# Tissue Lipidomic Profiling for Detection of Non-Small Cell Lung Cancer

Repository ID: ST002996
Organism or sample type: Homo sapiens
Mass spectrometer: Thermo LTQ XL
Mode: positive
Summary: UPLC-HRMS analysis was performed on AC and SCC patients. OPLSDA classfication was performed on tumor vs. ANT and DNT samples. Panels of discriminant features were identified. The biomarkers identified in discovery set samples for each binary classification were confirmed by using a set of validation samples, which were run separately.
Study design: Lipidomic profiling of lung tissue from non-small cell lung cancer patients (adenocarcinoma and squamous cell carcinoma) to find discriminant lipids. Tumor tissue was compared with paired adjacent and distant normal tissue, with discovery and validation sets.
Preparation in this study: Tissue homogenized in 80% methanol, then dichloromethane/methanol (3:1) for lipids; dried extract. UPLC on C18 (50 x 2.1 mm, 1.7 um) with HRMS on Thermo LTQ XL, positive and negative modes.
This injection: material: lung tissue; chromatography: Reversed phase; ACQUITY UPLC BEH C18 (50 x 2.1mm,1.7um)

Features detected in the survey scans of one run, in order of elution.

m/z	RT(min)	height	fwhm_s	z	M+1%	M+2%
786.4613	8.50	1.8e6	12	-	-	-
122.0812	8.50	1.1e6	44	-	-	-
706.5714	8.50	9.9e5	10	-	-	-
693.5248	8.52	5.1e6	23	1	29	-
728.5484	8.52	4.1e6	39	-	-	-
836.5474	8.52	2.4e6	16	-	-	-
788.2138	8.52	1.3e6	9	-	-	-
812.5430	8.54	5.9e6	40	1	49	-
658.5409	8.54	5.1e6	20	-	-	-
664.4558	8.54	3.7e6	28	-	-	-
741.5505	8.54	2.0e6	16	-	-	-
681.4854	8.54	1.9e6	22	-	-	-
834.6014	8.55	6.5e6	37	1	60	-
904.5882	8.55	4.3e6	42	1	60	-
728.6013	8.55	2.9e6	13	1	58	-
887.5643	8.55	2.3e6	36	-	-	-
863.6328	8.55	1.6e6	16	-	-	-
552.5059	8.57	1.3e6	27	-	-	-
688.5275	8.57	1.2e6	21	-	-	-
780.5489	8.57	9.6e5	9	-	-	-
824.6106	8.59	3.7e6	15	-	-	-
758.6020	8.59	2.6e6	17	1	66	-
659.5424	8.59	2.4e6	21	-	-	-
340.2929	8.59	1.1e6	21	-	-	-
680.4783	8.61	3.0e6	38	-	-	-
785.9912	8.61	1.8e6	10	-	-	-
149.0232	8.61	7.3e5	15	-	-	-
551.5035	8.63	3.3e6	36	-	-	-
837.5433	8.63	1.3e6	13	-	-	-
705.5844	8.65	3.7e6	57	1	36	-
884.6127	8.65	3.3e6	16	-	-	-
787.1925	8.65	1.8e6	7	-	-	-
660.5515	8.65	1.4e6	16	-	-	-
806.5657	8.65	1.1e6	29	-	-	-
114.0915	8.65	9.3e5	15	-	-	-
825.6186	8.67	2.1e6	30	-	-	-
684.5547	8.67	2.1e6	16	1	63	-
546.5247	8.67	1.4e6	21	-	-	-
819.6047	8.67	9.8e5	7	-	-	-
764.5431	8.69	5.8e6	17	1	55	-
756.5521	8.69	4.1e6	38	-	-	-
846.6343	8.69	2.3e6	18	1	62	-
734.0181	8.69	1.6e6	27	-	-	-
735.1025	8.69	1.5e6	10	-	-	-
717.5902	8.69	1.2e6	23	-	-	-
760.0074	8.69	8.8e5	6	-	-	-
707.5410	8.71	3.6e6	42	-	-	-
502.2925	8.73	9.3e5	13	-	-	-
761.1572	8.73	9.1e5	14	-	-	-
824.6464	8.75	4.9e6	18	-	-	-
735.6271	8.79	5.4e6	28	-	-	-
628.5387	8.79	4.3e6	31	-	-	-
179.6408	8.80	9.1e5	20	-	-	-
870.6562	8.82	1.3e6	7	-	-	-
719.5123	8.82	7.4e5	8	-	-	-
873.6564	8.84	1.5e6	9	-	-	-
787.2041	8.84	9.6e5	18	-	-	-
192.1354	8.86	9.4e5	20	-	-	-
722.5870	8.88	1.2e6	10	-	-	-
552.5353	8.90	3.3e6	23	-	-	-
872.6537	8.90	1.8e6	23	-	-	-
535.5282	8.90	1.1e6	14	-	-	-
836.6656	8.92	7.5e5	7	-	-	-
608.5594	8.94	1.6e6	28	-	-	-
534.5240	8.96	3.1e6	14	-	-	-
815.6252	8.98	7.8e6	25	-	-	-
734.0333	8.98	1.4e6	20	-	-	-
197.6369	8.98	8.4e5	42	-	-	-
553.5381	9.00	1.5e6	20	-	-	-
785.6513	9.04	3.7e6	21	-	-	-
835.6666	9.04	3.1e6	18	1	55	-
802.5750	9.04	2.3e6	9	-	-	-
816.6273	9.04	1.9e6	21	-	-	-
790.6349	9.04	1.5e6	20	-	-	-
735.1192	9.05	1.6e6	33	-	-	-
734.4639	9.05	1.0e6	9	-	-	-
759.6301	9.05	9.2e5	10	-	-	-
735.5160	9.07	9.9e5	6	-	-	-
203.1511	9.07	6.7e5	6	-	-	-
760.5124	9.09	2.5e6	38	-	-	-
114.0915	9.09	1.3e6	27	-	-	-
914.6618	9.11	1.0e6	13	-	-	-
167.0127	9.11	8.1e5	17	-	-	-
775.5462	9.13	1.2e6	9	-	-	-
806.5701	9.13	1.1e6	43	-	-	-
715.5463	9.15	1.6e6	31	-	-	-
729.5583	9.15	9.5e5	12	-	-	-
825.6178	9.17	3.6e6	15	-	-	-
184.0776	9.17	7.1e5	7	-	-	-
803.6616	9.19	4.1e6	30	-	-	-
777.6453	9.19	2.1e6	17	-	-	-
717.5904	9.19	9.9e5	7	-	-	-
186.1356	9.19	7.4e5	20	-	-	-
804.5742	9.21	3.7e6	43	1	55	-
846.6356	9.21	3.4e6	16	1	68	-
714.5421	9.23	2.9e6	30	-	-	-
226.1201	9.23	1.1e6	44	-	-	-
872.6531	9.23	8.3e5	15	-	-	-
721.1250	9.23	7.9e5	10	-	-	-
180.3955	9.23	6.9e5	9	-	-	-
744.6219	9.25	1.2e6	10	-	-	-
887.5636	9.25	1.0e6	5	-	-	-
824.6115	9.27	5.1e6	18	-	-	-
724.6014	9.27	2.3e6	16	-	-	-
720.6438	9.27	1.8e6	20	-	-	-
803.5764	9.27	1.5e6	37	-	-	-
180.1447	9.27	1.4e6	21	-	-	-
765.5468	9.27	1.1e6	14	-	-	-
771.6378	9.29	3.9e6	23	-	-	-
804.6647	9.29	2.5e6	34	-	-	-
530.3243	9.29	1.6e6	27	-	-	-
630.5542	9.29	9.7e5	15	-	-	-
778.6484	9.30	1.8e6	35	-	-	-
383.3306	9.30	1.0e6	16	-	-	-
186.8994	9.30	7.4e5	19	-	-	-
681.4835	9.32	1.2e6	58	-	-	-
746.0533	9.32	1.1e6	15	-	-	-
886.6670	9.34	5.7e6	25	-	-	-
617.5132	9.34	1.4e6	25	-	-	-
759.6290	9.34	9.2e5	9	-	-	-
836.5442	9.34	7.5e5	8	-	-	-
790.4830	9.36	1.2e6	12	-	-	-
880.5906	9.36	9.0e5	9	-	-	-
842.5892	9.38	5.4e6	38	1	50	-
662.5643	9.38	1.8e6	29	-	-	-
186.6486	9.38	1.5e6	25	-	-	-
765.6431	9.38	1.5e6	31	-	-	-
608.5593	9.38	1.2e6	15	-	-	-
199.1523	9.38	8.3e5	16	-	-	-
118.0864	9.38	8.0e5	28	-	-	-
361.2734	9.38	7.9e5	10	-	-	-
767.5402	9.40	1.0e6	43	-	-	-
820.5837	9.40	8.9e5	23	-	-	-
750.6180	9.42	1.8e6	24	-	-	-
635.5429	9.44	5.7e6	29	-	-	-
887.6705	9.44	4.1e6	25	-	-	-
831.6850	9.44	2.8e6	25	-	-	-
810.6485	9.44	2.7e6	8	-	-	-
764.5558	9.44	2.4e6	23	-	-	-
522.5967	9.44	1.2e6	20	-	-	-
717.5898	9.44	1.1e6	6	-	-	-
749.5313	9.46	1.5e6	28	-	-	-
890.6610	9.46	1.4e6	16	-	-	-
637.5519	9.46	1.3e6	15	-	-	-
808.6208	9.48	2.4e6	38	-	-	-
764.6394	9.48	2.1e6	27	-	-	-
631.5649	9.48	1.6e6	25	1	56	-
149.0232	9.48	9.4e5	23	-	-	-
775.6324	9.52	6.5e6	39	1	47	-
686.5708	9.52	2.3e6	34	-	-	-
786.6755	9.52	2.1e6	39	-	-	-
766.5352	9.52	1.9e6	27	-	-	-
818.5785	9.52	1.8e6	55	-	-	-
801.6170	9.54	7.6e6	24	-	-	-
839.5640	9.54	1.2e6	28	-	-	-
564.5346	9.54	9.6e5	7	-	-	-
552.5083	9.54	6.0e5	10	-	-	-
765.5621	9.56	1.3e6	15	-	-	-
693.5251	9.56	1.2e6	29	-	-	-
717.5902	9.56	1.2e6	22	-	-	-
769.5912	9.58	5.1e6	58	-	-	-
102.0917	9.58	4.8e6	30	-	-	-
103.1121	9.58	3.7e6	103	-	-	-
826.6285	9.58	1.7e6	34	-	-	-
738.6234	9.58	1.5e6	37	-	-	-
643.5290	9.58	1.3e6	19	-	-	-
783.6054	9.58	8.6e5	26	-	-	-
522.5159	9.58	7.7e5	12	-	-	-
756.5808	9.59	5.9e6	21	1	17	-
864.6465	9.59	4.3e6	51	-	-	-
809.5884	9.59	3.2e6	28	-	-	-
740.5553	9.59	2.4e6	26	1	57	-
757.5532	9.59	1.4e6	27	-	-	-
613.5545	9.59	1.4e6	19	-	-	-
873.6554	9.59	7.8e5	8	-	-	-
274.2736	9.59	7.8e5	12	-	-	-
742.5724	9.61	3.3e6	37	1	45	-
802.6208	9.61	2.7e6	19	-	-	-
862.6300	9.61	2.4e6	15	1	56	-
402.1822	9.61	1.1e6	37	-	-	-
866.6520	9.61	9.5e5	9	-	-	-
891.6660	9.61	8.9e5	10	-	-	-
818.6389	9.61	7.2e5	17	-	-	-
732.5873	9.63	7.6e6	19	1	55	-
550.5557	9.63	2.7e6	10	1	30	-
786.5245	9.63	1.9e6	35	-	-	-
748.5277	9.63	1.9e6	28	-	-	-
809.6219	9.63	1.0e6	10	-	-	-
706.5380	9.67	7.9e6	112	-	-	-
801.6490	9.67	1.9e6	35	-	-	-
706.5933	9.67	1.7e6	24	-	-	-
872.6524	9.67	1.2e6	35	-	-	-
708.5439	9.67	1.1e6	32	-	-	-
739.6265	9.67	8.3e5	17	-	-	-
687.5744	9.69	1.3e6	41	-	-	-
716.5555	9.71	1.1e6	48	-	-	-
721.5580	9.73	1.0e6	43	-	-	-
256.2631	9.73	9.3e5	14	-	-	-
842.6425	9.73	9.0e5	21	-	-	-
774.5405	9.75	2.8e6	20	1	74	-
